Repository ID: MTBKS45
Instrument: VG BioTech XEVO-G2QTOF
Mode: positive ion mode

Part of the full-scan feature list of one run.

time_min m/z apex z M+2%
4.25 719.123 6.9e2 - -
4.25 207.066 6.4e4 1 2
4.25 340.080 5.0e3 - -
4.25 225.077 4.4e3 - -
4.25 379.044 2.8e3 1 12
4.25 182.191 1.2e3 - -
4.25 735.092 9.9e2 - -
4.25 175.040 4.2e3 - -
4.25 648.129 1.9e3 - -
4.25 325.057 1.5e3 1 -
4.25 1075.165 1.1e3 - -
4.26 647.126 5.4e3 - -
4.26 735.085 9.0e2 - -
4.26 698.197 7.0e2 - -
4.27 679.153 7.6e2 - -
4.27 469.183 1.7e3 1 -
4.28 649.131 7.2e2 - -
4.29 239.094 1.2e3 - -
4.31 335.162 1.1e3 - -
4.32 341.086 1.6e3 1 -
4.32 435.028 8.5e2 - -
4.32 379.043 3.1e3 1 -
4.32 353.172 8.6e2 - -
4.32 325.057 1.7e3 - -
4.32 517.136 7.1e2 1 -
4.32 358.114 3.0e3 - -
4.32 735.086 8.1e2 1 41
4.33 386.144 7.3e2 - -
4.33 436.030 6.6e2 - -
4.33 363.070 6.6e2 - -
4.34 339.072 8.3e2 - -
4.34 435.025 1.1e3 - -
4.34 340.079 2.0e3 - -
4.36 379.040 1.1e3 - -
4.42 178.036 1.3e3 - -
4.42 217.108 9.7e2 - -
4.42 114.038 8.3e2 - -
4.46 207.138 9.3e2 - -
4.47 191.144 1.1e3 - -
4.49 237.114 7.9e2 1 -
4.55 130.966 7.0e2 - -
4.62 237.113 7.6e2 - -
4.63 209.154 7.9e2 1 -
4.64 133.102 6.6e2 - -
4.64 191.144 9.4e2 - -
4.67 575.178 2.5e3 - -
4.69 576.183 8.9e2 - -
4.69 222.099 1.1e3 1 -
4.69 207.138 6.6e2 - -
4.80 186.957 1.1e3 - -
4.89 186.955 8.5e2 - -
4.93 793.329 7.8e2 - -
4.94 186.954 7.1e2 - -
4.94 369.119 1.4e3 - -
4.96 202.127 7.3e2 1 -
5.00 130.967 8.0e2 - -
5.03 439.194 7.2e2 - -
5.03 457.205 6.8e2 - -
5.05 191.144 1.2e3 - -
5.10 110.021 7.4e2 - -
5.11 619.279 1.6e3 1 -
5.11 635.272 6.8e2 - -
5.11 573.274 7.0e2 1 -
5.16 325.106 7.4e2 - -
5.31 236.114 2.0e3 1 -
5.45 179.108 1.0e3 - -
5.45 179.106 7.0e2 - -
5.46 161.096 1.0e3 - -
5.48 543.207 2.3e3 1 -
5.48 525.197 2.0e3 - -
5.49 191.143 2.0e3 - -
5.51 141.960 6.6e2 - -
5.87 186.957 1.3e3 - -
6.12 182.985 6.8e2 - -
6.36 130.967 8.1e2 - -
6.52 141.959 7.2e2 - -
6.53 186.957 1.4e3 - -
6.82 130.967 8.3e2 - -
6.92 182.986 6.6e2 - -
7.02 158.962 3.3e3 - -
7.06 228.196 8.7e2 - -
7.31 214.090 1.5e3 - -
7.46 288.290 8.5e2 - -
7.46 130.967 7.7e2 - -
7.52 182.986 7.0e2 - -
7.69 141.958 6.8e2 - -
7.82 130.966 7.1e2 1 -
8.00 184.987 7.1e2 - -
8.04 184.986 6.6e2 - -
8.24 182.986 7.1e2 1 -
8.29 184.986 7.3e2 - -
8.39 184.986 7.8e2 - -
8.47 182.986 6.6e2 - -
8.65 110.020 2.2e3 - -
8.65 184.986 7.4e2 - -
8.65 219.175 1.6e3 - -
8.76 110.020 2.1e3 - -
8.82 186.957 1.0e3 - -
8.86 182.985 6.8e2 - -
8.89 184.984 7.2e2 - -
8.93 111.522 7.6e2 - -
8.97 354.289 8.4e2 - -
8.97 184.986 8.2e2 - -
8.99 354.286 1.2e3 - -
9.17 186.956 7.5e2 - -
9.19 186.957 8.7e2 - -
9.28 184.984 8.2e2 - -
9.30 111.521 8.4e2 - -
9.37 186.957 7.1e2 - -
9.40 184.986 9.0e2 - -
9.42 111.521 7.2e2 - -
9.44 200.202 2.2e3 - -
9.54 139.988 7.2e2 - -
9.56 186.958 6.8e2 - -
9.64 186.957 7.3e2 - -
9.64 111.521 8.2e2 - -
9.72 139.988 7.2e2 - -
9.79 111.521 8.8e2 - -
9.79 204.139 1.3e3 1 -
9.83 139.988 6.8e2 - -
9.91 139.988 6.8e2 - -
9.92 184.988 1.0e3 1 -
9.92 158.963 7.1e2 - -
9.97 158.962 9.2e2 - -
10.02 139.989 6.6e2 - -
10.13 111.524 7.7e2 - -
10.19 139.992 6.9e2 - -
10.20 223.989 7.9e2 - -
10.20 158.964 7.3e2 - -
10.20 111.521 1.1e3 - -
10.25 259.192 9.4e2 1 -
10.26 113.016 6.6e2 - -
10.30 195.994 6.6e2 - -
10.32 223.989 8.8e2 - -
10.37 186.980 6.6e2 - -
10.39 195.995 7.3e2 - -
10.39 223.990 1.1e3 1 -
10.41 279.161 1.0e3 - -
10.42 317.117 6.6e2 - -
10.42 149.024 3.9e3 1 -
10.42 186.983 6.6e2 - -
10.43 205.086 7.9e2 - -
10.47 186.983 6.8e2 - -
10.49 182.963 9.0e2 - -
10.50 195.994 8.2e2 - -
10.53 186.982 7.1e2 - -
10.55 184.986 1.6e3 - -
10.56 186.982 8.8e2 - -
10.57 113.016 8.3e2 - -
10.58 195.994 1.2e3 - -
10.60 182.966 7.7e2 - -
10.63 112.519 8.7e2 - -
10.64 139.988 9.6e2 - -
10.64 195.992 6.7e2 - -
10.64 111.020 8.6e3 - -
10.65 112.018 3.8e3 - -
10.67 111.521 1.1e3 - -
10.70 182.962 1.3e3 - -
10.70 223.989 1.6e3 - -
10.70 139.988 6.8e2 - -
10.76 223.990 8.0e2 - -
10.78 184.986 8.7e2 - -
10.89 692.612 6.9e2 1 -
10.89 692.626 8.5e2 1 -
10.90 639.283 8.9e2 1 -
10.91 403.232 1.3e3 - -
10.91 111.117 1.3e3 - -
10.91 199.171 1.8e3 - -
10.92 598.629 2.0e3 1 -
10.93 607.256 1.7e3 - -
10.94 608.259 7.7e2 - -
10.95 354.286 6.8e2 1 -
10.96 626.661 1.5e3 1 -
10.96 338.342 1.0e3 - -
10.97 196.063 8.0e2 - -
10.97 228.232 8.5e2 - -
10.97 377.325 6.9e2 - -
10.98 600.466 8.4e2 1 -
10.98 280.265 9.1e3 1 -
10.99 263.238 3.7e3 1 -
10.99 245.227 1.3e3 - -
10.99 282.277 7.5e2 - -
10.99 149.024 2.3e3 - -
10.99 556.444 1.2e3 1 -
10.99 181.123 1.0e3 1 -
10.99 279.095 1.2e3 - -
10.99 249.208 7.2e2 - -
11.00 170.097 1.1e3 - -
11.00 512.416 1.7e3 - -
11.00 599.409 6.8e2 - -
11.00 196.065 8.8e2 - -
11.00 468.390 1.9e3 1 -
11.00 251.048 8.4e2 - -
11.01 171.149 1.5e3 1 -
11.01 482.405 1.4e3 - -
11.01 746.564 1.0e3 - -
11.01 407.338 1.0e3 - -
11.01 354.283 7.6e2 - -
11.02 363.312 2.0e3 1 -
11.02 424.364 1.3e3 - -
